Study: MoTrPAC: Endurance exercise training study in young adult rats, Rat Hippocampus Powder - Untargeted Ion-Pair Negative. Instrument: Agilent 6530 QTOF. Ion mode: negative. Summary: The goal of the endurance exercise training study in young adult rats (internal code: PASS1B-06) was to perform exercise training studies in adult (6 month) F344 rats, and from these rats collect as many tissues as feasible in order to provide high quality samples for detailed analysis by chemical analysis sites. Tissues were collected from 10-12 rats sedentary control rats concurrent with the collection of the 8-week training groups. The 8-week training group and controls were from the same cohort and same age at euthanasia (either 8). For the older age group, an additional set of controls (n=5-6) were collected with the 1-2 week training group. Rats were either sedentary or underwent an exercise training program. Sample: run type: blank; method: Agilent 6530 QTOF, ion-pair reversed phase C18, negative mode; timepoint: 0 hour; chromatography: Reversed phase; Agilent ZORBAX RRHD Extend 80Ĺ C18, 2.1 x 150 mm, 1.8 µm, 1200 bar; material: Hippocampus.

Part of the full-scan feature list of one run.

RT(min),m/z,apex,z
16.04,924.869,1.1e3,1
16.04,1180.194,1.0e3,-
16.05,504.217,1.7e3,-
16.05,507.190,1.5e3,-
16.05,618.432,1.3e3,-
16.05,778.596,8.3e2,-
16.05,891.999,7.0e2,-
16.05,1125.211,6.6e2,-
16.07,585.529,1.7e3,-
16.07,615.458,1.4e3,-
16.07,755.306,1.3e3,-
16.07,437.146,1.3e3,-
16.07,718.417,1.1e3,-
16.07,954.044,9.9e2,-
16.07,592.167,8.4e2,-
16.07,587.358,7.5e2,-
16.07,510.164,7.5e2,-
16.07,807.019,7.4e2,-
16.07,588.371,7.3e2,-
16.07,764.087,5.4e2,-
16.09,1123.998,1.0e3,-
16.09,760.591,7.3e2,-
16.09,680.976,6.3e2,-
16.09,589.192,6.1e2,-
16.09,492.323,5.5e2,-
16.09,1193.956,5.5e2,-
16.10,923.867,1.2e3,-
16.10,995.972,1.1e3,-
16.10,789.607,1.0e3,-
16.10,434.170,6.8e2,-
16.10,489.365,6.7e2,-
16.10,746.615,6.4e2,-
16.10,864.581,5.5e2,-
16.12,494.332,1.4e3,-
16.12,783.085,1.1e3,-
16.12,570.335,7.9e2,-
16.14,75.980,7.4e2,-
16.14,1054.699,7.4e2,-
16.14,658.837,7.1e2,-
16.14,870.570,6.9e2,-
16.14,586.219,6.3e2,-
16.14,141.017,6.1e2,-
16.14,1140.019,5.7e2,-
16.14,767.519,5.6e2,-
16.15,669.629,8.9e2,-
16.15,572.314,8.1e2,-
16.15,969.722,8.0e2,-
16.15,225.928,5.9e2,-
16.17,669.457,1.1e3,1
16.17,812.002,9.0e2,-
16.17,818.584,7.9e2,-
16.17,554.299,6.7e2,-
16.19,732.452,1.6e3,1
16.19,396.147,1.6e3,-
16.19,445.254,8.4e2,-
16.19,451.204,8.0e2,-
16.19,805.568,7.3e2,-
16.20,568.325,8.9e2,-
16.20,338.236,6.2e2,-
16.20,537.487,5.9e2,-
16.22,1077.142,1.3e3,1
16.22,552.085,6.7e2,-
16.22,542.301,5.5e2,-
16.24,990.987,1.3e3,-
16.24,448.229,1.1e3,-
16.24,997.742,1.0e3,-
16.24,976.973,7.8e2,-
16.25,929.112,1.4e3,1
16.25,1063.128,9.0e2,-
16.25,796.550,6.3e2,-
16.25,546.277,6.2e2,-
16.25,91.298,5.7e2,-
16.25,895.549,5.5e2,-
16.27,382.132,9.0e2,-
16.27,598.970,7.8e2,-
16.29,728.649,1.5e3,-
16.29,913.770,1.0e3,-
16.29,763.544,8.2e2,-
16.29,616.317,6.0e2,-
16.29,801.600,5.8e2,-
16.30,733.549,1.1e3,-
16.30,729.601,1.0e3,-
16.30,722.039,7.7e2,-
16.30,774.580,7.7e2,-
16.30,749.063,5.7e2,-
16.32,732.615,1.7e3,1
16.32,910.995,1.1e3,-
16.32,863.573,9.3e2,-
16.32,974.745,6.1e2,-
16.32,838.596,5.4e2,-
16.35,492.320,1.5e3,1
16.35,846.781,8.2e2,-
16.35,570.331,8.2e2,-
16.35,923.162,6.0e2,-
16.37,781.080,1.2e3,-
16.37,741.044,5.5e2,-
16.39,743.655,5.8e2,-
16.39,352.247,5.7e2,-
16.40,468.285,9.4e2,-
16.40,637.061,7.6e2,-
16.42,495.139,1.2e3,-
16.44,443.247,1.3e3,1
16.44,827.782,8.4e2,-
16.44,1139.678,7.7e2,-
16.44,1054.697,7.0e2,-
16.44,747.612,6.4e2,-
16.45,834.044,9.9e2,-
16.45,1074.167,7.4e2,-
16.45,815.148,6.5e2,-
16.45,744.594,6.3e2,-
16.45,948.544,5.8e2,-
16.45,1105.467,5.5e2,-
16.47,467.287,1.4e3,-
16.47,582.377,6.8e2,-
16.47,543.388,6.4e2,-
16.49,870.567,9.3e2,-
16.49,392.975,8.2e2,-
16.49,913.587,8.2e2,-
16.49,480.927,7.8e2,-
16.50,561.359,8.0e2,-
16.50,430.328,5.4e2,-
16.52,477.953,9.8e2,-
16.52,1048.520,7.9e2,-
16.52,773.663,5.5e2,-
16.52,590.392,5.4e2,-
16.54,937.582,1.1e3,1
16.54,761.805,7.6e2,-
16.55,850.543,1.1e3,-
16.55,706.551,1.1e3,-
16.55,1071.193,6.3e2,-
16.57,748.485,1.3e3,-
16.57,1053.697,6.8e2,-
16.57,914.594,5.4e2,-
16.59,935.518,9.8e2,-
16.59,1161.478,7.9e2,-
16.59,963.540,7.6e2,-
16.59,716.460,6.9e2,-
16.59,797.559,6.6e2,-
16.59,641.957,6.4e2,-
16.59,846.620,5.4e2,-
16.60,459.326,1.3e3,-
16.60,685.491,6.2e2,-
16.62,965.502,1.1e3,-
16.62,805.568,7.8e2,-
16.62,908.555,7.0e2,-
16.62,837.555,5.5e2,-
16.64,573.313,7.1e2,-
16.64,546.281,7.0e2,-
16.64,647.907,6.9e2,-
16.64,937.477,6.2e2,-
16.65,572.312,9.6e2,-
16.65,1022.454,6.7e2,-
16.65,493.322,6.5e2,-
16.67,1132.492,1.3e3,-
16.67,964.496,1.1e3,-
16.67,1133.459,1.1e3,-
16.67,920.028,7.4e2,-
16.67,346.295,7.3e2,-
16.67,963.178,6.3e2,-
16.69,991.517,1.6e3,-
16.69,885.607,1.3e3,-
16.69,871.602,1.1e3,-
16.69,812.002,6.5e2,-
16.69,1020.491,6.5e2,-
16.69,885.665,6.4e2,-
16.70,735.557,1.2e3,-
16.70,1066.935,6.9e2,-
16.70,1134.447,6.5e2,-
16.72,494.328,1.6e3,-
16.72,1049.474,9.0e2,1
16.72,896.978,8.9e2,-
16.72,1077.497,8.2e2,-
16.72,658.832,5.4e2,-
16.74,818.528,1.0e3,-
16.74,758.575,9.2e2,-
16.74,846.781,8.6e2,-
16.74,836.627,6.5e2,-
16.74,799.763,6.3e2,-
16.75,1161.410,1.0e3,-
16.75,958.613,8.6e2,-
16.75,415.326,8.3e2,-
16.75,772.665,7.4e2,-
16.77,368.241,6.8e2,-
16.79,1018.477,8.5e2,-
16.79,618.301,7.9e2,-
16.79,1183.464,6.0e2,-
16.80,848.581,1.2e3,-
16.80,879.517,1.1e3,-
16.80,1105.460,7.6e2,-
16.80,835.541,7.0e2,-
16.80,776.579,6.7e2,-
16.80,745.554,5.9e2,-
16.82,880.529,1.3e3,1
16.82,337.236,9.8e2,-
16.82,1107.428,8.7e2,-
16.84,568.878,6.5e2,-
16.85,878.559,1.7e3,-
16.85,1034.535,1.2e3,-
16.85,963.538,1.0e3,-
16.85,566.104,8.5e2,-
